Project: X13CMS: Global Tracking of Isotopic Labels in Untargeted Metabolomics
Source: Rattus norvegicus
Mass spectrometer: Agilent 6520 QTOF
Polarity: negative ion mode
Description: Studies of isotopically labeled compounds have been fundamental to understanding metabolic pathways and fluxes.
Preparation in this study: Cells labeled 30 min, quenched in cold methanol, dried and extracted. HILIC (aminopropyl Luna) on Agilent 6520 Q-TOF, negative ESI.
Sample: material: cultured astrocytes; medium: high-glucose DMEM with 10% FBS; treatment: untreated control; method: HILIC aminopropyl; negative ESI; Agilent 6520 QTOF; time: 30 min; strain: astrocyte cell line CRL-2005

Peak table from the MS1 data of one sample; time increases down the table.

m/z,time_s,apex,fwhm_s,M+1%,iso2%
287.097,9,2.2e3,11,-,-
344.996,13,2.2e3,18,-,-
210.931,17,3.3e3,55,-,-
117.000,18,2.3e3,15,-,-
353.132,22,2.1e3,8,-,-
263.052,24,3.1e3,26,-,-
262.071,26,2.7e3,74,-,-
248.060,27,3.2e3,20,-,-
101.056,40,3.6e3,11,-,-
195.040,40,3.2e3,23,-,-
263.098,44,2.2e3,52,-,-
255.023,47,2.7e3,30,-,-
180.058,47,2.3e3,54,-,-
344.995,49,2.4e3,27,-,-
248.064,51,3.9e3,47,-,-
145.057,52,3.4e3,40,-,-
131.040,53,3.6e3,86,-,-
101.055,58,3.7e3,14,-,-
171.100,58,2.4e3,74,-,-
245.093,59,2.9e3,43,-,-
171.136,60,4.4e3,84,-,-
115.039,60,2.4e3,51,-,-
365.125,61,2.9e3,73,-,-
353.135,64,2.8e3,26,-,-
184.073,66,2.4e3,53,-,-
132.013,67,2.6e3,58,-,-
344.991,67,2.2e3,17,-,-
286.098,69,4.2e3,23,-,-
353.136,69,2.4e3,24,-,-
291.099,70,4.2e3,65,-,-
245.038,72,3.2e3,36,-,-
255.023,77,2.8e3,43,-,-
426.282,81,3.5e3,10,-,-
195.041,81,3.4e3,48,-,-
248.067,81,3.7e3,8,-,-
250.072,81,2.7e3,76,-,-
460.269,81,2.4e3,8,-,-
454.313,81,2.2e3,7,-,-
145.058,83,3.1e3,22,-,-
263.054,83,2.3e3,27,-,-
253.071,84,2.4e3,11,-,-
145.026,85,3.1e3,8,-,-
287.096,87,2.3e3,19,-,-
344.989,87,2.2e3,8,-,-
801.295,89,4.5e3,8,36,-
852.289,89,4.0e3,6,40,-
286.099,89,3.5e3,8,-,-
838.290,89,3.4e3,5,-,-
713.125,89,2.6e3,5,65,-
797.106,89,2.2e3,6,-,-
653.295,90,8.2e3,8,41,38
675.277,90,4.8e3,5,-,-
564.339,90,4.2e3,6,41,-
809.248,90,4.0e3,8,51,-
891.520,90,3.7e3,8,60,-
638.302,90,3.5e3,4,-,-
1083.421,90,3.4e3,6,62,-
557.103,90,2.3e3,5,-,-
812.400,91,8.3e3,5,-,-
861.374,91,7.1e3,8,52,-
580.332,91,4.7e3,7,-,-
100.987,91,2.9e3,21,-,-
1333.576,91,2.8e3,4,-,-
919.550,91,2.4e3,5,71,-
809.389,92,1.1e4,8,58,-
671.262,92,9.4e3,8,-,-
844.394,92,8.8e3,5,48,-
828.397,92,8.1e3,5,-,-
435.284,92,7.2e3,4,-,-
485.064,92,7.1e3,5,-,-
860.391,92,5.3e3,5,-,-
742.431,92,2.9e3,6,-,-
826.384,92,2.5e3,4,-,-
596.324,92,2.3e3,5,-,-
598.272,93,6.0e3,6,-,-
508.276,93,4.5e3,4,-,-
718.377,93,3.8e3,4,-,-
798.373,93,3.7e3,5,-,-
780.389,93,3.4e3,6,-,-
673.261,93,3.4e3,7,-,-
804.430,93,3.0e3,4,-,-
806.417,94,6.5e3,5,67,-
556.262,94,5.5e3,5,-,-
384.307,94,5.1e3,3,-,-
329.150,96,8.0e3,8,-,-
352.318,98,1.0e4,4,-,-
447.328,99,9.9e3,8,-,-
307.064,99,9.4e3,4,-,-
349.271,99,9.1e3,6,-,-
551.137,100,6.9e3,5,-,-
669.431,101,9.3e3,6,-,-
433.201,101,9.1e3,5,-,-
787.492,101,6.6e3,4,-,-
697.456,101,6.3e3,6,-,-
189.092,101,5.7e3,5,-,-
371.168,101,5.0e3,4,-,-
117.035,102,1.0e4,5,-,-
489.336,102,6.2e3,5,-,-
71.015,102,6.2e3,32,-,-
231.103,102,5.6e3,6,-,-
153.094,102,5.1e3,7,-,-
335.145,102,4.3e3,4,-,-
325.183,102,3.9e3,5,-,-
699.293,102,2.7e3,8,-,-
361.178,103,7.4e3,6,-,-
372.164,103,5.2e3,8,-,-
465.167,104,7.1e3,5,-,-
349.169,104,5.2e3,4,-,-
384.307,104,3.7e3,7,-,-
734.386,104,3.5e3,7,-,-
336.324,104,3.2e3,7,-,-
177.086,104,3.2e3,8,-,-
276.099,104,3.0e3,14,-,-
171.136,105,8.3e3,7,-,-
223.130,105,8.0e3,8,-,-
388.157,105,7.4e3,13,-,-
87.009,105,5.9e3,11,-,-
221.053,105,4.9e3,9,-,-
225.148,105,4.0e3,5,-,-
169.080,105,4.0e3,6,-,-
750.380,105,3.9e3,7,-,-
217.178,105,3.5e3,5,-,-
194.057,105,3.3e3,8,-,-
278.110,105,3.1e3,6,-,-
136.989,105,2.5e3,6,-,-
99.045,106,1.0e4,8,-,-
896.593,106,7.6e3,3,-,-
892.572,106,6.8e3,3,-,-
108.022,106,6.4e3,5,-,-
161.049,106,5.7e3,4,-,-
57.035,106,5.3e3,12,-,-
140.071,106,5.2e3,4,-,-
122.036,106,5.0e3,5,-,-
203.085,106,4.8e3,5,-,-
766.376,106,2.8e3,7,-,-
107.017,106,2.6e3,4,-,-
155.068,107,1.0e4,8,-,-
111.045,107,1.0e4,6,-,-
113.059,107,9.9e3,8,-,-
143.106,107,8.9e3,8,-,-
275.108,107,5.8e3,6,-,-
143.069,107,5.3e3,5,-,-
106.040,107,5.2e3,4,-,-
129.088,107,4.4e3,12,-,-
139.071,107,3.6e3,7,-,-
728.382,107,3.1e3,4,-,-
83.047,107,2.6e3,5,-,-
129.055,108,7.6e3,8,-,-
367.224,108,4.0e3,9,-,-
830.577,108,3.6e3,4,-,-
187.090,108,3.5e3,9,-,-
829.571,108,2.4e3,4,-,-
804.559,109,5.6e3,4,-,-
101.058,110,9.6e3,9,-,-
87.044,110,8.0e3,36,-,-
806.555,110,6.7e3,4,-,-
115.074,110,6.7e3,10,-,-
201.103,110,5.9e3,7,-,-
121.030,110,5.8e3,17,-,-
778.537,110,5.8e3,6,55,-
261.133,110,3.8e3,19,-,-
43.020,110,3.2e3,22,-,-
100.039,110,2.8e3,23,-,-
834.565,110,2.2e3,6,-,-
765.516,111,1.0e4,9,-,-
86.025,111,9.6e3,5,-,-
602.331,111,9.2e3,4,-,-
137.060,111,9.2e3,6,-,-
776.541,111,7.1e3,11,-,-
918.576,111,6.9e3,4,-,-
232.118,111,6.6e3,3,-,-
342.275,111,6.0e3,4,-,-
788.518,111,5.7e3,10,-,-
608.351,111,4.6e3,4,-,-
167.104,111,4.6e3,8,-,-
161.115,111,4.2e3,15,-,-
789.535,111,4.0e3,5,-,-
433.230,111,4.0e3,4,-,-
183.101,111,3.1e3,6,-,-
750.531,111,1.0e4,11,43,-
742.530,111,9.6e3,17,54,-
738.498,111,9.5e3,9,50,-
594.958,111,9.3e3,4,-,-
644.954,111,9.1e3,4,-,-
544.962,111,8.6e3,7,-,-
634.297,111,8.5e3,5,-,-
774.532,111,8.4e3,13,-,-
616.324,111,8.3e3,6,37,-
714.494,111,8.2e3,11,51,-
494.967,111,7.3e3,6,-,-
744.948,111,7.0e3,3,-,-
358.154,111,6.8e3,12,-,-
772.517,111,6.3e3,10,-,-
251.001,111,6.2e3,8,-,-
773.524,111,6.2e3,21,-,-
566.344,111,5.8e3,5,-,-
444.970,111,5.7e3,12,-,-
367.354,111,5.5e3,6,-,-
293.177,111,5.4e3,5,-,-
844.940,111,5.0e3,3,-,-
578.323,111,4.9e3,4,-,-
632.348,111,4.8e3,5,-,-
740.509,111,4.8e3,11,50,-
795.523,111,4.6e3,8,-,-
745.498,111,3.8e3,19,-,-
852.589,111,3.7e3,8,-,-
684.291,111,3.3e3,5,-,-
904.548,111,3.2e3,8,-,-
395.382,111,3.0e3,12,-,-
531.288,111,2.9e3,8,-,-
932.580,111,2.7e3,5,-,-
576.312,111,2.4e3,6,-,-
797.519,111,2.2e3,8,-,-
762.511,112,8.3e3,12,-,-
145.056,112,7.4e3,9,-,-
706.394,112,7.1e3,10,48,-
506.291,112,6.9e3,10,-,-
394.973,112,6.4e3,12,-,-
680.401,112,6.0e3,8,-,-
171.134,112,5.4e3,11,-,-
670.368,112,4.8e3,9,-,-
154.060,112,3.5e3,40,-,-
732.409,112,2.7e3,13,-,-
326.185,112,2.6e3,7,-,-
840.522,112,2.4e3,10,-,-
311.165,113,9.2e3,13,-,-
311.292,113,5.8e3,15,-,-
344.979,113,4.8e3,16,-,-
279.229,113,4.4e3,19,-,-
75.963,113,3.3e3,39,-,-
804.546,113,2.9e3,13,-,-
294.981,114,4.1e3,31,-,-
734.408,114,4.0e3,20,-,-
211.066,114,3.7e3,6,-,-
254.216,114,3.1e3,6,-,-
103.027,114,3.0e3,8,-,-
431.327,114,2.8e3,14,-,-
280.982,114,2.8e3,14,-,-
699.417,114,2.7e3,15,-,-
866.540,114,2.7e3,12,-,-
1028.663,114,2.3e3,9,-,-
241.215,115,1.0e4,31,-,-
379.248,115,9.9e3,22,26,-
299.137,115,9.8e3,13,-,-
715.596,115,4.5e3,18,62,-
730.405,115,4.4e3,14,54,46
335.113,115,4.4e3,20,-,-
286.096,115,3.6e3,6,-,-
414.199,115,3.4e3,24,-,-
319.124,115,3.0e3,4,-,-
699.291,115,2.7e3,14,-,-
750.386,115,2.5e3,24,-,-
180.056,115,2.5e3,9,-,-
766.379,115,2.4e3,10,-,-
234.077,116,6.5e3,45,-,-
464.305,116,3.3e3,22,-,-
267.230,116,3.2e3,23,-,-
336.323,116,2.7e3,27,-,-
377.300,116,2.6e3,17,-,-
180.991,116,2.6e3,7,-,-
744.521,116,2.5e3,10,-,-
731.274,116,2.1e3,36,-,-
289.118,117,4.5e3,44,-,-
130.085,117,3.9e3,102,-,-
360.135,117,3.3e3,4,-,-
230.987,117,3.2e3,22,-,-
761.408,117,2.7e3,38,-,-
736.478,117,2.5e3,6,-,-
270.248,117,2.1e3,10,-,-
333.109,118,1.0e4,13,-,-
480.300,118,1.0e4,21,39,-
156.001,118,6.1e3,41,-,-
116.928,118,4.4e3,54,-,-
220.063,118,4.1e3,45,-,-
120.019,118,3.3e3,38,-,-
132.997,118,3.2e3,33,-,-
771.504,118,3.0e3,26,-,-
192.070,118,2.7e3,19,-,-
777.402,118,2.6e3,39,-,-
78.968,119,1.1e4,48,-,-
343.140,119,6.1e3,32,-,-
83.025,119,5.8e3,57,-,-
401.236,119,5.1e3,19,-,-
116.071,119,4.6e3,31,-,-
237.124,119,2.8e3,10,-,-
562.952,119,2.7e3,14,-,-
98.025,120,7.4e3,9,-,-
244.984,120,6.2e3,28,-,-
74.994,120,3.7e3,10,-,-
319.119,120,3.7e3,7,-,-
74.025,121,8.0e3,54,-,-
338.241,121,6.5e3,22,-,-
502.285,121,3.7e3,22,44,-
527.300,121,3.7e3,26,-,-
195.039,121,3.4e3,9,-,-
205.055,121,3.0e3,11,-,-
462.292,121,2.7e3,19,-,-
199.168,121,2.5e3,37,-,-
487.300,122,9.6e3,22,31,45
177.042,122,9.5e3,55,-,-
526.288,122,8.4e3,22,-,-
145.050,122,5.8e3,31,-,-
253.019,122,5.2e3,44,-,-
479.292,122,5.1e3,27,-,-
283.118,122,4.0e3,9,-,-
250.074,122,3.1e3,27,-,-
365.131,122,2.3e3,14,-,-
374.216,123,4.4e3,20,-,-
351.097,123,3.4e3,44,-,-
525.276,123,3.2e3,45,-,-
183.016,123,3.1e3,18,-,-
130.992,123,2.8e3,41,-,-
513.322,124,7.6e3,25,-,-
436.278,124,6.5e3,22,-,-
365.236,124,3.4e3,26,-,-
180.993,124,2.6e3,11,-,-
439.270,125,3.8e3,24,-,-
334.139,125,3.0e3,30,-,-
285.173,125,2.9e3,11,-,-
136.936,125,2.9e3,40,-,-
483.291,125,2.8e3,20,-,-
136.989,125,2.5e3,22,-,-
466.297,125,2.4e3,25,-,-
349.107,125,2.3e3,6,-,-
524.272,126,9.0e3,26,-,-
232.924,126,3.8e3,38,-,-
196.994,126,3.6e3,40,-,-
195.044,126,3.5e3,24,-,-
249.040,126,3.0e3,10,-,-
247.112,126,3.0e3,13,-,-
180.060,126,2.5e3,26,-,-
194.057,126,3.9e3,26,-,-
261.055,126,2.6e3,19,-,-
263.103,126,2.5e3,14,-,-
396.255,126,2.4e3,14,-,-
862.445,126,2.2e3,8,73,-
502.146,126,2.1e3,10,-,-
235.116,127,6.4e3,30,-,-
277.119,127,5.2e3,40,-,-
453.277,127,3.1e3,24,-,-
405.287,127,2.8e3,12,-,-
395.259,128,8.2e3,30,-,-
451.148,128,6.9e3,19,30,-
501.278,128,5.2e3,23,-,-
291.100,128,4.5e3,43,-,-
288.072,128,2.5e3,23,-,-
321.207,129,1.0e4,24,-,-
193.102,129,8.0e3,18,-,-
275.105,129,6.8e3,41,-,-
114.055,129,3.4e3,22,-,-
366.153,129,2.2e3,28,-,-
465.301,130,4.9e3,29,-,-
299.117,130,3.8e3,20,-,-
181.061,130,3.0e3,18,-,-
353.140,130,2.9e3,25,-,-
68.996,131,1.0e4,63,-,-
425.252,131,3.3e3,27,-,-
205.054,131,3.2e3,32,-,-
225.074,131,3.2e3,23,-,-
253.079,131,3.2e3,7,-,-
204.122,131,2.2e3,15,-,-
335.220,131,2.2e3,20,-,-
150.007,132,6.3e3,7,-,-
103.051,132,6.3e3,20,-,-
211.064,132,4.9e3,32,-,-
322.208,132,2.2e3,22,-,-
265.127,133,3.7e3,10,-,-
200.057,133,3.5e3,22,-,-
78.035,133,3.4e3,18,-,-
223.054,133,3.2e3,45,-,-
198.075,133,2.3e3,10,-,-
209.074,134,7.2e3,23,-,-
263.052,134,3.8e3,22,-,-
276.094,134,3.5e3,22,-,-
184.073,134,2.2e3,44,-,-
381.232,135,6.2e3,29,31,-
417.070,135,3.1e3,37,-,-
76.040,135,2.6e3,44,-,-
794.523,135,2.6e3,12,-,-
411.232,135,2.3e3,12,-,-
421.224,136,6.2e3,26,28,-
225.069,136,3.0e3,6,-,-
253.074,136,2.5e3,12,-,-
308.195,136,2.4e3,29,-,-
206.145,136,2.3e3,15,-,-
365.132,136,2.2e3,6,-,-
171.131,137,4.4e3,9,-,-
249.038,137,3.1e3,42,-,-
235.175,137,2.8e3,29,-,-
247.112,137,2.7e3,10,-,-
261.057,137,2.4e3,10,-,-
469.282,137,2.3e3,24,-,-
113.989,137,2.2e3,70,-,-
337.201,138,6.0e3,31,-,-
462.960,138,4.0e3,24,-,-
433.140,138,4.0e3,24,-,-
356.101,138,3.5e3,9,-,-
217.033,138,3.3e3,39,-,-
365.126,138,2.4e3,13,-,-
246.075,140,5.4e3,8,-,-
